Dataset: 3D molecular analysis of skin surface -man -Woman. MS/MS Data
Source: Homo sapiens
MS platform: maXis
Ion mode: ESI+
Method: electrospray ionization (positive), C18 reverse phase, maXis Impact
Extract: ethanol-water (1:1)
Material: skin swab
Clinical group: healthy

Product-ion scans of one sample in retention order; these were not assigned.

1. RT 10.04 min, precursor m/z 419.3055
[
• pico 417.377 intens. 666
• pico 417.333 intens. 859
• pico 417.297 intens. 789
• pico 417.265 intens. 719
• pico 413.205 intens. 754
• pico 379.204 intens. 684
• pico 373.098 intens. 771
• pico 359.169 intens. 666
• pico 348.295 intens. 736
• pico 321.124 intens. 912
• pico 283.263 intens. 771
• pico 282.202 intens. 876
• pico 278.224 intens. 806
• pico 234.113 intens. 701
• pico 227.051 intens. 999
• pico 167.042 intens. 876
• pico 151.100 intens. 981
• pico 129.056 intens. 929
]

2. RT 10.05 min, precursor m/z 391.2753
[
• pico 389.666 intens. 204
• pico 389.379 intens. 483
• pico 389.311 intens. 558
• pico 389.281 intens. 387
• pico 389.247 intens. 752
• pico 389.214 intens. 376
• pico 389.100 intens. 569
• pico 388.394 intens. 140
• pico 386.764 intens. 268
• pico 365.320 intens. 376
• pico 349.135 intens. 344
• pico 307.251 intens. 387
• pico 227.168 intens. 419
• pico 168.039 intens. 483
• pico 166.148 intens. 472
• pico 156.092 intens. 183
• pico 149.025 intens. 999
• pico 121.025 intens. 472
]

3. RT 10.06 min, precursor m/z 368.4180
[
• pico 368.423 intens. 999
• pico 344.251 intens. 38
• pico 330.362 intens. 39
• pico 330.261 intens. 37
• pico 329.243 intens. 54
• pico 325.353 intens. 47
• pico 324.323 intens. 103
• pico 251.760 intens. 43
• pico 249.168 intens. 39
• pico 235.232 intens. 42
• pico 220.214 intens. 46
• pico 185.153 intens. 39
• pico 181.864 intens. 37
• pico 167.173 intens. 41
• pico 161.130 intens. 36
• pico 127.141 intens. 48
• pico 121.073 intens. 39
• pico 105.077 intens. 42
]

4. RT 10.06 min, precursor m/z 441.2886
[
• pico 441.294 intens. 999
• pico 439.494 intens. 407
• pico 439.331 intens. 325
• pico 439.232 intens. 488
• pico 439.152 intens. 418
• pico 438.494 intens. 465
• pico 421.209 intens. 290
• pico 399.191 intens. 290
• pico 372.173 intens. 500
• pico 287.141 intens. 465
• pico 171.099 intens. 604
]

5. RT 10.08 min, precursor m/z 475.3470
[
• pico 473.397 intens. 758
• pico 473.345 intens. 741
• pico 473.302 intens. 620
• pico 457.256 intens. 637
• pico 441.261 intens. 672
• pico 415.259 intens. 792
• pico 406.947 intens. 775
• pico 362.287 intens. 672
• pico 336.942 intens. 654
• pico 329.311 intens. 999
• pico 321.731 intens. 861
• pico 309.974 intens. 689
• pico 271.270 intens. 654
• pico 270.981 intens. 603
• pico 263.205 intens. 654
• pico 233.137 intens. 982
• pico 134.999 intens. 620
• pico 121.012 intens. 913
]

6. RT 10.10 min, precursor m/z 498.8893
[
• pico 497.384 intens. 139
• pico 496.537 intens. 193
• pico 464.262 intens. 157
• pico 463.280 intens. 211
• pico 439.131 intens. 153
• pico 433.134 intens. 128
• pico 432.405 intens. 142
• pico 364.913 intens. 117
• pico 362.931 intens. 423
• pico 320.853 intens. 150
• pico 316.296 intens. 146
• pico 294.950 intens. 131
• pico 230.948 intens. 160
• pico 227.990 intens. 186
• pico 226.952 intens. 999
• pico 221.910 intens. 160
• pico 158.964 intens. 168
• pico 112.143 intens. 157
]

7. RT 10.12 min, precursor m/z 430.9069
[
• pico 429.296 intens. 191
• pico 429.176 intens. 173
• pico 428.712 intens. 222
• pico 428.383 intens. 218
• pico 427.280 intens. 133
• pico 387.151 intens. 209
• pico 362.950 intens. 129
• pico 362.916 intens. 209
• pico 341.189 intens. 129
• pico 303.134 intens. 240
• pico 229.956 intens. 213
• pico 227.964 intens. 240
• pico 226.954 intens. 999
• pico 159.965 intens. 235
• pico 151.041 intens. 173
• pico 148.137 intens. 249
• pico 123.943 intens. 266
• pico 90.974 intens. 222
]

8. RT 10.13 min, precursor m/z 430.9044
[
• pico 429.376 intens. 103
• pico 429.294 intens. 137
• pico 429.211 intens. 103
• pico 428.893 intens. 74
• pico 428.378 intens. 101
• pico 410.410 intens. 112
• pico 362.912 intens. 79
• pico 359.138 intens. 81
• pico 326.075 intens. 126
• pico 311.297 intens. 92
• pico 303.006 intens. 79
• pico 295.798 intens. 65
• pico 285.690 intens. 105
• pico 243.114 intens. 99
• pico 226.949 intens. 999
• pico 180.972 intens. 65
• pico 158.964 intens. 193
• pico 90.973 intens. 83
]
